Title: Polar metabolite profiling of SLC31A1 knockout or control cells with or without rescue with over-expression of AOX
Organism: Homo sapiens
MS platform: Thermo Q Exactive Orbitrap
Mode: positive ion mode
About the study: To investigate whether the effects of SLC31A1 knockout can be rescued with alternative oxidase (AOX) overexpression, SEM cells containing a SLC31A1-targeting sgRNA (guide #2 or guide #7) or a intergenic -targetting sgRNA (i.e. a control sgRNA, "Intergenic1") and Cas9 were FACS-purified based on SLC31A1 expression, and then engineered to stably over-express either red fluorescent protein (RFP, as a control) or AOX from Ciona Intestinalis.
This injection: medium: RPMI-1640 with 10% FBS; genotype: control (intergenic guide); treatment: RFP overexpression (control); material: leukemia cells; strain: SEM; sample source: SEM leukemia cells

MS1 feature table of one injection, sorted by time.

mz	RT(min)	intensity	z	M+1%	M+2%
453.087	12.42	1.1e5	-	-	-
498.109	12.42	8.4e4	-	-	-
405.064	12.42	5.6e4	-	-	-
387.053	12.42	3.0e4	-	-	-
397.098	12.42	2.5e4	-	-	-
475.068	12.44	1.2e5	-	-	-
511.091	12.44	4.1e4	-	-	-
369.248	12.47	1.0e5	-	-	-
115.087	12.47	7.8e4	-	-	-
445.058	12.47	4.9e4	-	-	-
429.063	12.47	4.0e4	-	-	-
409.058	12.47	4.0e4	-	-	-
621.565	12.47	3.3e4	-	-	-
528.119	12.47	3.2e4	-	-	-
142.086	12.47	3.0e4	-	-	-
116.071	12.49	3.1e5	-	-	-
589.100	12.49	3.6e4	-	-	-
462.124	12.49	3.4e4	-	-	-
577.100	12.49	2.5e4	-	-	-
339.054	12.52	3.8e5	1	12	-
445.097	12.52	1.5e5	-	-	-
451.049	12.52	1.1e5	-	-	-
463.121	12.52	1.0e5	-	-	-
433.038	12.52	1.0e5	-	-	-
384.112	12.52	8.8e4	-	-	-
411.054	12.52	6.5e4	-	-	-
377.010	12.52	5.2e4	-	-	-
393.046	12.52	3.7e4	-	-	-
341.002	12.52	3.6e4	-	-	-
450.053	12.52	3.5e4	-	-	-
561.155	12.52	2.7e4	-	-	-
473.031	12.55	6.1e4	-	-	-
186.149	12.55	2.6e4	-	-	-
432.042	12.55	2.6e4	-	-	-
415.048	12.55	2.6e4	-	-	-
427.086	12.57	1.1e5	-	-	-
380.081	12.57	9.9e4	-	-	-
408.112	12.57	7.9e4	-	-	-
456.097	12.57	7.4e4	-	-	-
468.076	12.57	2.9e4	-	-	-
